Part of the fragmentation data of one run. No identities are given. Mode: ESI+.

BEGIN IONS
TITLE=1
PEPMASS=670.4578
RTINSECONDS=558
170.1167 2
255.1195 3
311.2947 3
312.3007 3
389.2655 2
505.3402 2
668.6282 2
670.4559 100
END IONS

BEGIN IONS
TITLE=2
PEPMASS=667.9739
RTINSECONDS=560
80.9489 21
255.1181 15
311.2953 100
312.3027 16
505.3329 16
665.4281 19
665.5040 13
666.4364 17
END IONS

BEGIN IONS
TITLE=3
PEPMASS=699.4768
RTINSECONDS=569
123.0441 9
195.0999 7
197.0789 7
209.0764 8
239.0924 5
242.8549 6
251.1216 6
267.1182 7
295.1538 7
311.2922 7
341.1584 7
697.3632 9
697.4017 6
699.4796 100
END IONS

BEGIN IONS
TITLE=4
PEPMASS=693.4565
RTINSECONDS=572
123.0401 3
124.0475 2
137.0587 4
171.1013 3
193.0836 2
197.0817 2
209.0766 5
210.0851 1
211.0944 9
235.1308 2
237.1137 2
249.1117 4
251.1297 2
255.1167 2
267.1202 2
281.1331 2
309.1651 2
311.2913 3
351.1768 2
358.1622 2
437.2148 10
438.2211 3
483.3720 4
505.3500 16
506.3573 8
691.4377 5
691.4871 2
693.4579 100
END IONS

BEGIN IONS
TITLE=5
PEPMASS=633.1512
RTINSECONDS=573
197.0792 1
223.0631 5
224.0638 2
225.0604 3
251.1280 1
266.9962 1
268.9967 2
281.0502 2
283.0467 2
285.0103 3
286.0092 2
287.0068 3
299.0662 2
300.0698 2
301.0616 4
355.0706 6
356.0713 5
357.0687 11
358.0655 3
359.0287 2
359.0669 1
360.0353 2
371.1033 1
372.1044 1
373.0966 2
431.0897 2
631.4769 1
633.1505 100
END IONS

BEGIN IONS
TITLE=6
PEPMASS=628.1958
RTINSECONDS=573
73.0466 7
149.0450 8
207.0312 10
223.0632 41
224.0645 7
225.0463 16
267.0003 22
268.0002 6
281.0518 16
282.0514 8
285.0104 41
286.0110 6
297.0811 6
299.0625 31
300.0644 12
301.0615 6
341.0183 13
342.0208 6
355.0692 100
356.0718 39
357.0682 21
359.0299 19
360.0275 5
371.1018 22
372.1027 8
373.0959 8
429.0900 7
430.0941 5
END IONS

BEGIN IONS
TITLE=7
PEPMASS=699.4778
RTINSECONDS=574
80.9480 3
123.0396 2
131.0862 3
137.0568 4
235.0948 2
311.2910 2
355.3005 3
384.3278 25
385.3295 3
401.3542 12
665.6016 8
666.5968 4
699.4783 100
END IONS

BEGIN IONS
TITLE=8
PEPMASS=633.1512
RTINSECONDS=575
73.0475 2
149.0483 2
223.0665 4
224.0643 2
225.0608 4
227.0410 2
242.8493 1
266.9986 2
282.0451 2
285.0084 4
286.0099 2
287.0077 4
288.0061 2
299.0615 4
301.0601 4
311.2896 2
343.0139 2
355.0704 5
356.0717 4
357.0708 9
358.0679 3
359.0631 2
361.0298 2
362.0269 2
373.0980 2
431.0874 1
631.4927 2
633.1501 100
END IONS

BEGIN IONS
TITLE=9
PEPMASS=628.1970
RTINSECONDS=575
73.0465 5
149.0462 7
167.0541 7
207.0303 5
223.0641 42
224.0654 7
225.0441 20
267.0007 13
267.9986 7
281.0497 21
285.0095 30
286.0098 10
297.0828 7
299.0625 32
300.0604 10
301.0605 7
341.0190 11
355.0690 100
356.0728 33
357.0691 21
359.0292 15
361.0310 4
371.1010 13
372.0976 5
373.0781 5
374.0986 5
429.0876 8
625.0387 9
END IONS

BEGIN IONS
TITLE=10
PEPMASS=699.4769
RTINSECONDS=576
123.0438 6
209.0771 6
237.1032 6
311.2933 9
384.3271 67
385.3351 8
386.3368 5
401.3582 19
402.3568 7
665.6020 10
699.4828 100
END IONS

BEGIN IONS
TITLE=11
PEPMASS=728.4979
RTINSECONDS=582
80.9472 4
725.3871 4
728.4982 100
END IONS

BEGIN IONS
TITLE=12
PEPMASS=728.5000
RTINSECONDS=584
123.0420 3
256.8223 2
365.1077 3
621.4166 3
728.4980 100
END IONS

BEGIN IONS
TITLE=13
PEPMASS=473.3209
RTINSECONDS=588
80.9492 3
82.9450 4
151.0384 3
184.8862 4
249.0680 31
250.0774 4
305.1300 47
306.1349 12
307.1332 3
361.1936 100
362.1984 31
417.2558 12
418.2581 3
471.3688 4
END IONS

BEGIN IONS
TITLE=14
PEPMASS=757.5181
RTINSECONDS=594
80.9500 7
140.0678 5
197.0812 8
235.1344 4
307.1512 5
757.5195 100
END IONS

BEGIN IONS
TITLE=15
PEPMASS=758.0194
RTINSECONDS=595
123.0412 7
184.8905 5
237.1115 5
758.0219 100
END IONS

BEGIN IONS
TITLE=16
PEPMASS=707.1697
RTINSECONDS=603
73.0473 2
184.8899 2
223.0640 5
224.0645 2
225.0421 1
225.0584 1
267.0000 1
281.0510 2
282.0509 1
285.0078 3
287.0099 2
297.0845 2
299.0626 3
301.0609 3
341.0190 2
355.0689 5
356.0718 5
357.0676 10
358.0689 3
359.0305 3
360.0312 2
361.0274 4
371.0997 2
372.1039 1
373.1002 2
429.0890 2
431.0826 2
707.1690 100
END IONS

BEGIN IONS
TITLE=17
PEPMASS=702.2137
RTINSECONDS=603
73.0471 8
149.0452 12
167.0544 5
207.0311 7
223.0637 47
224.0649 13
225.0441 18
266.9993 14
281.0512 24
285.0097 29
297.0806 9
299.0625 39
300.0617 15
301.0609 7
341.0186 25
343.0158 7
355.0698 100
356.0697 28
357.0695 19
359.0287 36
360.0310 14
361.0325 6
371.1016 24
372.1042 9
373.0991 6
429.0885 22
430.0900 12
445.1194 8
END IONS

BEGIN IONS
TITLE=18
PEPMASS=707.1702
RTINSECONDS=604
73.0472 2
223.0663 4
224.0647 3
225.0554 3
266.9985 2
281.0523 2
282.0475 2
285.0107 3
286.0065 2
287.0132 2
299.0659 3
300.0612 3
301.0607 4
341.0197 2
343.0140 3
355.0710 7
356.0699 7
357.0699 11
358.0648 2
359.0288 2
360.0291 2
361.0276 3
371.1059 2
373.1031 2
429.0915 1
431.0867 3
432.0865 2
707.1703 100
END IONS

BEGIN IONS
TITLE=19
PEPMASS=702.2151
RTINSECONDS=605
73.0471 9
149.0460 12
223.0636 39
224.0645 7
225.0437 17
266.9984 13
267.9984 6
281.0509 14
282.0516 6
285.0117 21
286.0068 6
297.0839 8
299.0627 43
300.0646 9
301.0608 6
341.0214 18
343.0195 6
355.0705 100
356.0725 31
357.0661 16
358.0710 6
359.0284 39
360.0307 11
371.1036 18
372.1049 12
429.0911 19
430.0928 15
445.1237 6
END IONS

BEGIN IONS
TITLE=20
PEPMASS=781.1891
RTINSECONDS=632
73.0463 2
147.0655 2
149.0434 2
223.0627 5
225.0443 2
267.0044 2
281.0506 4
282.0525 2
283.0583 2
285.0100 3
299.0646 6
300.0627 4
341.0205 3
342.0165 2
355.0692 13
356.0702 10
357.0695 12
358.0692 4
359.0299 4
359.0678 2
360.0288 5
361.0245 3
371.0983 3
372.1040 4
373.0981 4
430.0926 2
431.0872 5
781.1890 100
END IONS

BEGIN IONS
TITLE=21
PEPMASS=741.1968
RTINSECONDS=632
73.0485 8
147.0646 30
149.0449 46
167.0540 24
207.0311 9
221.0846 31
225.0434 25
239.0951 25
267.0017 8
281.0508 61
282.0517 13
283.0493 14
285.0135 11
299.0618 100
300.0629 28
301.0620 20
341.0170 33
342.0185 14
344.9798 11
355.0710 26
356.0710 14
359.0294 63
360.0273 11
361.0233 13
415.0405 38
416.0384 16
429.0890 19
503.1075 11
END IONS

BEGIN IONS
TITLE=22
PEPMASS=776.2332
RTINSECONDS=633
73.0480 6
149.0450 7
223.0645 33
224.0654 9
225.0436 11
266.9984 11
281.0540 14
285.0104 21
286.0095 6
297.0813 6
299.0636 30
300.0617 13
301.0617 6
341.0204 17
342.0164 8
355.0705 100
356.0707 41
357.0695 25
358.0657 6
359.0301 35
360.0367 8
371.1026 32
372.1013 15
373.0962 9
415.0396 8
429.0926 19
430.0881 7
431.0912 6
END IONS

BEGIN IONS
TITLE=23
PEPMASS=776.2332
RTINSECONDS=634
73.0481 7
147.0638 9
149.0451 11
223.0645 43
224.0643 11
225.0454 12
266.9989 7
281.0533 18
282.0487 8
285.0113 16
286.0097 10
297.0817 12
299.0618 61
300.0639 11
341.0172 17
355.0703 100
356.0712 38
357.0679 19
358.0703 6
359.0284 21
360.0302 13
371.1020 32
372.1039 9
373.0901 6
429.0889 24
430.0897 9
445.1198 11
446.1213 6
END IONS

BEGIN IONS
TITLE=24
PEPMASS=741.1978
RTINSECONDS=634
147.0642 21
149.0450 40
167.0535 21
221.0829 14
225.0424 33
226.0404 8
239.0958 16
241.0899 8
267.0014 11
281.0504 42
282.0515 13
283.0469 10
285.0136 15
299.0632 100
300.0627 29
301.0624 15
341.0164 33
344.9791 14
355.0696 21
356.0709 9
359.0297 48
360.0280 14
361.0292 8
415.0401 33
416.0418 9
417.0294 8
429.0877 15
503.1014 8
END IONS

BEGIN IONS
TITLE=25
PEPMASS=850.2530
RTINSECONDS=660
167.0551 5
223.0634 28
224.0638 6
225.0433 7
239.0964 4
266.9994 8
281.0523 17
282.0533 7
285.0103 17
297.0824 9
299.0624 41
300.0626 9
341.0199 16
342.0150 5
343.0139 5
355.0701 100
356.0717 34
357.0680 17
359.0305 35
360.0315 8
371.1010 41
372.1015 14
373.0981 9
415.0354 5
429.0906 20
430.0925 12
431.0900 8
445.1189 9
END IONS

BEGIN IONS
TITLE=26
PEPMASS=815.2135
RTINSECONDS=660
147.0655 14
149.0435 19
150.0471 5
151.0460 5
167.0531 15
221.0844 31
222.0893 6
225.0442 19
239.0959 34
240.0962 9
266.9972 7
281.0498 37
282.0546 12
285.0097 31
299.0638 62
300.0639 10
301.0617 6
341.0169 26
344.9782 8
355.0704 100
356.0718 46
357.0682 21
359.0288 23
400.9821 8
415.0363 15
416.0408 8
418.9914 6
489.0631 5
END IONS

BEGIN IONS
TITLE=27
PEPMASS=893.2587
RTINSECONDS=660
149.0434 13
167.0552 5
221.0856 10
223.0629 17
224.0694 6
225.0422 8
239.0943 21
267.0006 7
267.9978 5
281.0495 15
285.0063 10
297.0810 7
299.0629 37
300.0626 9
341.0181 14
355.0699 100
356.0715 31
357.0700 17
359.0296 27
360.0296 10
361.0297 9
371.0998 30
372.1052 13
373.0869 8
415.0357 10
429.0908 24
430.0861 9
445.1237 10
END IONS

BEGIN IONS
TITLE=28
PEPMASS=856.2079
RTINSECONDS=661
73.0461 9
223.0646 8
227.0426 5
255.1224 4
267.1168 4
281.0496 4
285.0126 4
287.0165 6
299.0628 8
301.0568 6
341.0175 7
355.0681 26
356.0725 21
357.0693 23
358.0691 10
359.0263 5
360.0244 4
361.0273 11
362.0267 6
363.0231 4
371.1009 11
372.1002 8
373.0936 9
415.0395 4
430.0941 4
447.1195 4
448.1203 4
856.2124 100
END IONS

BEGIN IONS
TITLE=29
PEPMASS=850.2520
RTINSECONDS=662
73.0472 7
149.0419 7
221.0807 6
223.0636 29
225.0439 9
239.0952 6
267.0006 11
281.0533 17
285.0100 22
297.0829 11
299.0615 26
300.0630 11
341.0169 12
343.0105 6
355.0707 100
356.0724 36
357.0695 23
358.0690 5
359.0292 32
360.0253 12
361.0305 13
371.1025 41
372.1032 17
373.1047 8
429.0875 24
430.0881 8
445.1216 13
446.1254 6
END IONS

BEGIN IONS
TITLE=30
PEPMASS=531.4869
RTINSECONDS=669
123.0424 11
123.0809 9
137.0582 5
138.0652 6
181.0847 7
209.0783 11
237.1111 5
255.1273 5
269.1371 6
316.7964 6
318.7994 6
379.7995 5
381.8009 6
387.1957 5
408.7858 8
424.8064 5
426.7967 6
453.7869 10
529.4240 7
529.4686 5
531.4886 100
END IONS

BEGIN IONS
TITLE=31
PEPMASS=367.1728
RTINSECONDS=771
123.0403 85
137.0592 34
153.0534 29
162.9992 29
163.0723 32
164.0853 27
165.0511 37
175.0349 29
179.0700 62
179.1055 44
181.0836 72
183.0633 83
209.0756 44
223.0955 79
224.0988 27
237.1110 100
295.1513 54
301.1717 28
309.1686 39
365.1519 43
367.1760 56
END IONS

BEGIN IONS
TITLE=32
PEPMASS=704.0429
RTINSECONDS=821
602.0207 10
644.0109 100
645.0114 18
END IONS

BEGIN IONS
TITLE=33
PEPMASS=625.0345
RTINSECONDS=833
393.9704 2
455.9868 2
475.9926 2
477.9888 4
540.0060 11
558.0150 4
622.0285 100
623.0319 19
END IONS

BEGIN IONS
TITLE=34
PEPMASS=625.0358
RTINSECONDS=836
393.9704 3
455.9880 2
475.9936 2
477.9898 4
540.0063 11
558.0160 3
622.0287 100
623.0314 18
END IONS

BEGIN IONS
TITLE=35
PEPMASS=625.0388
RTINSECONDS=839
393.9706 2
475.9939 2
477.9891 4
540.0056 11
558.0172 4
622.0287 100
623.0311 18
END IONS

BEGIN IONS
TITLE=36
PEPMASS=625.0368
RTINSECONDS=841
393.9703 2
455.9883 2
475.9938 2
477.9893 4
540.0061 11
558.0167 4
622.0286 100
623.0314 18
END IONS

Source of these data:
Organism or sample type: Homo sapiens
MS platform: maXis
Preparation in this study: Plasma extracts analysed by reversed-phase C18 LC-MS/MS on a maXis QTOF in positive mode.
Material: blood plasma
Method: C18 reversed phase, positive mode, maXis QTOF
Study: ONR - Human-Plasma - QTOF
